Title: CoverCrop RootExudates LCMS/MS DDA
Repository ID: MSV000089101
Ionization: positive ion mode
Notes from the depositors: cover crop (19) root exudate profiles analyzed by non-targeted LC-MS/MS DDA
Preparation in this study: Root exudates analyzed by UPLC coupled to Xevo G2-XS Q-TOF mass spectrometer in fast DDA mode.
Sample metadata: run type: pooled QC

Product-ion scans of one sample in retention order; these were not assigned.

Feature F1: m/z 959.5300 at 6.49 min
- High [above 30% of base peak]: 439.359
- Mid [5-30%]: 421.346; 440.358; 597.379; 813.467; 615.388; 422.353; 598.393; 616.399; 233.191; 421.361; 457.371; 440.377
- Low [below 5%]: 147.067; 633.394; 381.324

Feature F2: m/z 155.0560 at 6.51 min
- High [above 30% of base peak]: 153.070; 128.063; 115.054; 115.062; 127.058; 152.061
- Mid [5-30%]: 127.052; 129.064; 127.045; 72.941; 72.935; 141.064; 77.043; 74.014; 69.035; 93.043; 116.059; 152.071; 129.059; 77.037; 64.030; 114.047

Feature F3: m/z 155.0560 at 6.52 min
- High [above 30% of base peak]: 153.074; 152.062; 128.066; 127.059; 115.053
- Mid [5-30%]: 128.059; 152.071; 127.052; 116.057; 115.061; 72.941; 129.072; 72.936
- Low [below 5%]: 77.033; 151.050

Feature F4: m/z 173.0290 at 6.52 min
- High [above 30% of base peak]: 105.038; 115.050; 105.031
- Mid [5-30%]: 77.041; 77.035; 115.057; 91.055; 119.064; 128.062; 116.061; 126.051; 116.054; 90.909; 90.979; 143.090; 143.084; 124.034; 91.041; 97.047; 146.086; 78.044; 90.970

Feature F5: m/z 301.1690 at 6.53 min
- High [above 30% of base peak]: 284.242; 247.158; 241.129; 107.085
- Mid [5-30%]: 132.068; 155.094; 169.106; 261.219; 149.061; 216.153; 131.090; 163.104; 177.089; 206.088; 220.128; 121.105; 125.094; 256.115; 79.054; 145.102; 245.024; 258.124

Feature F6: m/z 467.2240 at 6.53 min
- High [above 30% of base peak]: 467.219
- Mid [5-30%]: 229.047; 457.838; 386.709; 149.027; 217.200; 449.323; 136.105; 458.750; 237.119; 196.184; 105.039; 142.129; 183.093; 322.247; 147.010; 113.065; 450.375; 207.068; 257.189; 386.208; 250.084

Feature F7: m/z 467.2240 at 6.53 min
- High [above 30% of base peak]: 207.067; 458.766; 438.235; 144.076; 318.213; 156.102; 329.137; 308.149; 185.060; 355.124; 237.106; 184.075; 246.101; 450.329; 229.046; 339.179; 344.837; 221.034; 279.211; 438.743; 223.093; 286.094

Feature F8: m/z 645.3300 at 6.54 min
- High [above 30% of base peak]: 311.206; 426.965; 604.733; 117.052; 419.220; 455.185; 262.099; 372.206; 525.275; 483.225; 597.192; 627.311; 133.084; 349.221; 499.181; 515.246
- Mid [5-30%]: 419.968; 227.034; 482.982; 297.098; 424.153; 427.153

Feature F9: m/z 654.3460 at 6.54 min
- High [above 30% of base peak]: 184.074
- Low [below 5%]: 185.080

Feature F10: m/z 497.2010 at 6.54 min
- High [above 30% of base peak]: 397.313; 297.254; 497.199; 196.174; 114.092
- Mid [5-30%]: 417.191; 252.061; 349.143; 297.269; 480.210; 488.220; 396.319; 326.255; 423.197; 93.070; 367.308; 465.103; 149.027; 411.051; 457.252; 244.159; 382.311

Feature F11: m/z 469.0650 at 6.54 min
- High [above 30% of base peak]: 114.092; 307.239; 347.117; 228.157; 89.062; 164.114; 100.110
- Mid [5-30%]: 282.139; 275.041; 389.287; 369.222; 369.187; 283.244; 387.183; 397.344; 423.226; 113.058; 127.077; 323.247; 272.134; 207.067; 289.232

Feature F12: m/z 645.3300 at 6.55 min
- High [above 30% of base peak]: 585.437; 628.830; 443.309; 611.201; 610.356; 165.055; 629.376; 337.226; 564.194; 281.124; 524.778; 191.164; 293.209; 545.235; 393.176; 401.262; 480.261; 452.550; 183.070; 364.205; 370.096; 446.184

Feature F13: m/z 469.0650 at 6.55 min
- High [above 30% of base peak]: 114.091; 362.237; 452.411; 279.206; 452.340; 166.122; 266.209; 227.176; 112.086; 197.156; 309.255
- Mid [5-30%]: 378.217; 306.259; 321.272; 196.169; 210.148; 370.242; 228.163; 283.247; 335.207; 445.683; 126.094

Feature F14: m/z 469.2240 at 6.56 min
- High [above 30% of base peak]: 114.094; 469.217; 196.173
- Mid [5-30%]: 410.188; 423.343; 397.303; 451.234; 433.226; 427.228; 132.102; 426.276; 289.117; 451.255; 423.068; 406.210; 139.056; 248.720; 351.212; 123.083; 189.060; 227.185; 283.262

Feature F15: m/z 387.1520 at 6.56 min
- High [above 30% of base peak]: 329.161; 149.027; 187.118; 217.130; 329.174; 241.004; 113.120; 121.098; 345.258; 272.228; 245.208; 244.897; 132.050; 112.111; 256.181; 346.192; 62.984; 265.112; 306.156; 163.145; 253.053; 298.113

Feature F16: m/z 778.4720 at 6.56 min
- High [above 30% of base peak]: 761.440; 329.240; 479.286; 649.321; 732.751; 133.090; 477.354; 461.164; 762.463; 231.151; 440.253; 758.894; 222.153; 680.723; 706.770; 756.847; 133.085; 667.255
- Mid [5-30%]: 207.066; 265.087; 625.343; 145.089

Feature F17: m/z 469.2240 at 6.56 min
- High [above 30% of base peak]: 114.093
- Mid [5-30%]: 325.039; 397.305; 452.232; 301.148; 451.303; 228.161; 266.216; 273.113; 176.143; 342.229; 428.168; 409.175; 257.090; 370.054; 370.153; 429.176; 429.023; 388.272; 257.232; 170.154; 186.996

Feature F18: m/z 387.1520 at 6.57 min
- High [above 30% of base peak]: 261.234; 347.192; 346.071; 271.125; 117.068; 256.149; 242.152; 155.072; 302.204; 185.080; 259.223; 97.105; 207.137; 310.370; 265.107; 299.123; 274.149; 287.146; 304.091; 184.082; 356.276; 250.152

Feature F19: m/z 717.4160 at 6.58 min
- High [above 30% of base peak]: 489.215; 99.043; 249.140; 351.129; 349.126; 518.365; 144.083; 700.372; 610.252; 682.375; 133.097; 133.084; 373.682; 619.404; 555.236; 346.079; 360.197; 552.706; 592.400; 622.893; 694.409; 709.845

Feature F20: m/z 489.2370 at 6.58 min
- High [above 30% of base peak]: 460.247; 282.208; 218.076; 333.791; 460.741; 89.065; 247.080; 360.140; 112.115; 416.394; 430.094; 480.262; 265.113; 339.178; 404.891; 210.106; 445.269; 118.086
- Mid [5-30%]: 365.177; 139.081; 316.078; 224.072

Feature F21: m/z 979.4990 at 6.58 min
- High [above 30% of base peak]: 979.490
- Low [below 5%]: 880.365; 892.992; 637.265; 961.181; 833.429; 687.737; 470.212; 549.106; 836.437; 870.539; 874.418; 878.390; 461.132; 761.334; 702.917; 703.312; 950.268; 961.409; 567.222; 795.327; 801.215

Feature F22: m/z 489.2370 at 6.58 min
- High [above 30% of base peak]: 489.236; 460.761; 133.088; 460.255; 112.119; 480.756; 210.194
- Mid [5-30%]: 229.059; 472.264; 97.070; 338.148; 327.122; 122.112; 196.023; 343.184; 143.089; 305.108; 358.267; 419.242; 423.016; 331.179; 176.044

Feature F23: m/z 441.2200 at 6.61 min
- High [above 30% of base peak]: 211.096; 212.032
- Mid [5-30%]: 112.111; 231.165; 279.201; 359.138; 247.223; 325.355; 203.148; 217.053; 254.156; 230.132; 172.041; 359.234; 232.166; 267.109; 105.069; 237.112; 69.035; 267.120; 240.208; 279.189

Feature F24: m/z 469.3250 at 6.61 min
- High [above 30% of base peak]: 114.092; 469.322
- Mid [5-30%]: 228.165; 201.090; 309.264; 378.319; 139.117; 276.183; 370.210; 186.996; 207.065; 198.182; 166.122; 309.101; 246.206; 397.312; 387.231; 149.034; 213.199; 220.190; 187.006; 199.132

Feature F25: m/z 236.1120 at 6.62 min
- High [above 30% of base peak]: 221.118
- Mid [5-30%]: 191.087; 220.109; 190.162; 134.104; 234.127; 148.111; 221.080; 107.087; 55.057; 121.101; 81.004; 181.068; 194.185; 97.067; 91.057; 149.124; 222.137; 117.087
- Low [below 5%]: 133.063; 173.126; 203.073

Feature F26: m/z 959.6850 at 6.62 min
- High [above 30% of base peak]: 959.679
- Low [below 5%]: 559.349; 439.346; 757.799; 688.270; 625.550; 869.210; 633.858; 863.796; 791.839; 894.046; 678.357; 797.554; 480.674; 881.681; 307.148; 503.341; 698.754; 700.297; 756.437; 878.192; 931.031

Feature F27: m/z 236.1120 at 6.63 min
- High [above 30% of base peak]: 221.124; 165.075; 77.040
- Mid [5-30%]: 105.032; 219.087; 91.052; 166.079; 136.993; 236.108; 93.071; 222.115; 108.962; 222.134; 208.113; 220.118; 167.081; 148.094; 99.058; 150.064; 207.112; 105.070; 155.002

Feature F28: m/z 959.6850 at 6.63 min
- High [above 30% of base peak]: 959.682
- Low [below 5%]: 77.049; 921.827; 930.509; 937.365; 942.454; 916.842; 954.444; 636.256; 924.277; 587.746; 615.698; 780.250; 265.114; 797.199; 854.229; 456.362; 522.266; 613.227; 899.337; 930.087; 672.946

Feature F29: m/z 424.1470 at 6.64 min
- High [above 30% of base peak]: 342.097
- Mid [5-30%]: 327.080; 367.119; 219.094; 343.104; 135.117; 409.155; 360.321
- Low [below 5%]: 326.205; 236.247

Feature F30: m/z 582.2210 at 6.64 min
- High [above 30% of base peak]: 303.168; 114.096; 436.245; 303.215
- Mid [5-30%]: 378.704; 582.223; 516.400; 303.183; 371.199; 132.055; 448.135; 431.843; 500.918; 498.761; 516.880; 274.149; 451.668; 481.880; 196.162; 210.163; 560.742; 269.177

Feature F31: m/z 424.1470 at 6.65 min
- High [above 30% of base peak]: 342.099
- Mid [5-30%]: 343.097; 327.081; 364.694; 328.186
- Low [below 5%]: 375.934; 219.101; 117.091

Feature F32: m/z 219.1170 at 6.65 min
- High [above 30% of base peak]: 94.065; 137.071
- Mid [5-30%]: 92.052; 136.997; 77.038; 120.044; 113.000; 141.012; 201.040; 115.058; 145.089; 165.077; 141.077; 173.056; 119.021; 189.073; 107.094
- Low [below 5%]: 163.107; 95.078; 93.056; 106.062; 177.022

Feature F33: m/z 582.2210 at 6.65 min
- High [above 30% of base peak]: 303.169
- Mid [5-30%]: 304.174

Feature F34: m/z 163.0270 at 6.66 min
- High [above 30% of base peak]: 147.026; 148.034
- Mid [5-30%]: 148.040; 119.083; 115.058; 119.090; 91.054; 129.075
- Low [below 5%]: 103.057

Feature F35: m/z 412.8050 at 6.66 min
- High [above 30% of base peak]: 149.026; 207.069; 114.094
- Mid [5-30%]: 373.198; 373.140; 189.054; 114.088; 210.149; 196.167; 266.205; 166.125; 368.198; 186.141; 81.065; 142.115; 161.101; 152.112; 237.220; 226.034; 145.105; 216.111; 265.233

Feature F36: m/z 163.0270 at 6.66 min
- High [above 30% of base peak]: 147.028; 148.033
- Mid [5-30%]: 119.086; 115.054; 128.064
- Low [below 5%]: 91.055; 149.034

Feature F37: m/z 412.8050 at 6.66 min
- High [above 30% of base peak]: 149.030; 149.020; 373.193; 114.090
- Mid [5-30%]: 372.177; 265.105; 373.147; 196.173; 302.141; 209.164; 207.068; 212.172; 395.229; 144.111; 338.249; 396.187; 164.075; 396.267; 266.223; 123.082; 149.166; 121.076

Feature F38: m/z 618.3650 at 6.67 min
- High [above 30% of base peak]: 434.275; 600.380
- Mid [5-30%]: 420.263; 583.303; 435.273; 420.279; 582.389; 430.194; 236.155; 553.313; 416.253; 329.120; 336.253; 416.267; 303.163; 303.174; 421.265; 559.010; 420.240; 520.642; 537.106; 149.135

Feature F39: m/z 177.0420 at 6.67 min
- High [above 30% of base peak]: 161.043; 162.050; 147.028
- Mid [5-30%]: 148.028; 129.071; 163.053; 115.056; 128.065
- Low [below 5%]: 128.060; 133.102

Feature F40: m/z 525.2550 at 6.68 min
- High [above 30% of base peak]: 303.168
- Mid [5-30%]: 525.262; 304.180; 114.091; 341.102; 361.799
- Low [below 5%]: 412.237; 352.792

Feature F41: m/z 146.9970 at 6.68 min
- High [above 30% of base peak]: 121.011; 115.054; 103.057; 77.043
- Mid [5-30%]: 121.017; 91.058; 105.070; 68.983; 104.061; 78.047; 128.061
- Low [below 5%]: 67.973; 105.955; 104.069

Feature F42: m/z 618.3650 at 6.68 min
- High [above 30% of base peak]: 434.274; 369.171; 124.116; 236.148; 215.156; 420.249; 583.356; 303.162; 103.040; 551.043; 435.286
- Mid [5-30%]: 420.275; 373.210; 519.341; 525.766; 601.332; 472.180; 532.219; 191.093; 414.244; 338.247; 419.236

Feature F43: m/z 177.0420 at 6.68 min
- High [above 30% of base peak]: 161.043; 162.048; 147.027
- Mid [5-30%]: 163.054; 129.071; 148.032
- Low [below 5%]: 131.086; 128.062

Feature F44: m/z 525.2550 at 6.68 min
- High [above 30% of base peak]: 303.164; 303.183
- Mid [5-30%]: 324.759; 114.094; 268.721; 304.168; 283.239; 265.234; 444.367; 228.209; 296.750; 341.209; 419.074; 268.221; 397.303; 418.314; 149.020; 89.059; 507.380; 206.055; 279.200; 341.229

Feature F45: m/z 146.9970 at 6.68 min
- High [above 30% of base peak]: 103.054; 115.058; 121.012; 68.979
- Mid [5-30%]: 102.050; 77.039; 80.001; 130.071; 115.051; 93.070; 117.075; 68.971; 119.050; 121.022; 132.067; 51.020; 79.057; 88.982; 91.052; 102.044; 131.046; 105.054

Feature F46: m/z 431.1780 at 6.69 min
- High [above 30% of base peak]: 373.199; 374.205; 300.174
- Mid [5-30%]: 391.208; 241.128; 212.123; 171.179; 182.159; 307.133; 353.160; 151.115; 81.050; 279.250; 326.107; 247.133; 331.207; 391.189; 148.062; 306.220; 308.006; 240.113; 179.087

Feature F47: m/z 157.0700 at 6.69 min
- High [above 30% of base peak]: 141.071; 142.080
- Mid [5-30%]: 128.069; 115.053; 114.057; 127.053; 116.062
- Low [below 5%]: 143.084

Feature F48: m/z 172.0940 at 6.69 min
- High [above 30% of base peak]: 142.078
- Mid [5-30%]: 157.103; 128.065; 141.070; 115.055; 129.071; 158.110; 157.110; 153.077
- Low [below 5%]: 116.071; 155.091; 141.086; 143.082; 72.941; 156.084

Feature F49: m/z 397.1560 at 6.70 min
- High [above 30% of base peak]: 166.129; 265.228; 174.099; 316.234; 201.100; 206.192; 356.175; 205.134; 217.167; 357.202; 231.030; 361.111; 262.179; 114.061; 114.093; 298.196; 316.188; 184.081; 255.138; 257.204; 279.213; 67.057

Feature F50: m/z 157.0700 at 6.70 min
- High [above 30% of base peak]: 141.072
- Mid [5-30%]: 143.080; 115.057; 142.076; 116.061; 142.086; 127.061; 128.058; 102.093; 129.062
- Low [below 5%]: 129.068; 154.079

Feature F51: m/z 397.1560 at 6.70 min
- High [above 30% of base peak]: 282.257; 315.184; 123.053; 328.967; 356.062; 357.164; 345.161; 198.162; 211.146; 114.090; 274.188; 196.171; 295.199; 283.235; 257.236; 289.209; 204.101; 273.238; 199.089; 101.060; 211.839; 216.178

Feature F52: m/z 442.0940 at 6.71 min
- High [above 30% of base peak]: 117.093; 175.137; 319.015; 209.049; 131.077
- Mid [5-30%]: 59.049; 319.027; 406.162; 236.940; 342.058; 211.149; 170.049; 111.079; 118.095; 148.123; 188.026; 251.136; 236.104; 360.048; 138.126; 179.091; 207.064

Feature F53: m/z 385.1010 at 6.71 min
- High [above 30% of base peak]: 166.124; 114.091; 184.172; 202.963; 220.975
- Mid [5-30%]: 138.130; 202.954; 279.208; 167.124; 253.234; 254.206; 232.144; 220.965; 202.974; 345.205; 132.106; 201.197; 203.968; 174.105; 127.114; 112.122; 115.100

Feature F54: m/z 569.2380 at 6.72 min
- High [above 30% of base peak]: 229.047; 409.188
- Mid [5-30%]: 213.117; 396.180; 183.063; 207.068; 395.164; 229.062; 347.166; 529.137; 389.144; 149.023; 190.050; 409.200; 414.151; 355.083; 529.358; 413.123; 114.100; 230.051; 387.204; 362.204

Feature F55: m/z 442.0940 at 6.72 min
- High [above 30% of base peak]: 117.090; 117.097; 175.133; 240.109
- Mid [5-30%]: 89.066; 361.057; 156.087; 327.199; 318.185; 210.150; 94.065; 401.255; 224.235; 227.106; 265.114; 122.098; 174.064; 320.011; 59.051; 249.197; 291.215; 301.204

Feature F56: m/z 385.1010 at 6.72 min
- High [above 30% of base peak]: 166.123; 184.169; 202.966; 254.212; 138.131; 114.091; 114.100
- Mid [5-30%]: 207.107; 201.209; 220.977; 184.179; 201.199; 185.178; 115.091; 142.123; 235.147; 326.214; 220.969; 167.110; 282.256; 95.090
- Low [below 5%]: 114.968

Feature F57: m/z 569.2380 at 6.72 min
- High [above 30% of base peak]: 409.190; 207.072
- Mid [5-30%]: 229.046; 395.173; 246.154; 395.158; 478.244; 281.092; 297.043; 358.243; 111.092; 199.095; 227.130; 295.204; 413.119; 175.114; 396.162; 396.179; 458.207; 539.319; 230.054; 210.164

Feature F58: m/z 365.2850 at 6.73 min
- High [above 30% of base peak]: 112.113
- Mid [5-30%]: 155.112; 101.069; 100.115; 155.105; 113.120; 241.099; 177.938; 249.158; 83.086; 268.221; 149.058; 254.204; 108.051; 139.050; 137.098; 168.181; 292.129; 310.087; 268.234; 101.042; 245.160

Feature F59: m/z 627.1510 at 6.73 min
- High [above 30% of base peak]: 229.048; 265.116; 265.100
- Mid [5-30%]: 149.027; 597.348; 163.120; 451.367; 175.043; 609.334; 375.089; 554.198; 195.168; 418.223; 230.049; 297.907; 363.065; 545.144; 569.311; 230.062; 568.161; 348.779; 610.390

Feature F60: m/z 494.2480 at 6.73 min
- High [above 30% of base peak]: 453.122; 365.272; 406.213; 370.171; 442.267
- Mid [5-30%]: 112.115; 293.205; 454.123; 287.126; 415.110; 250.141; 139.042; 250.151; 489.664; 127.076; 160.095; 174.106; 205.087; 292.193; 323.116; 94.078; 478.167
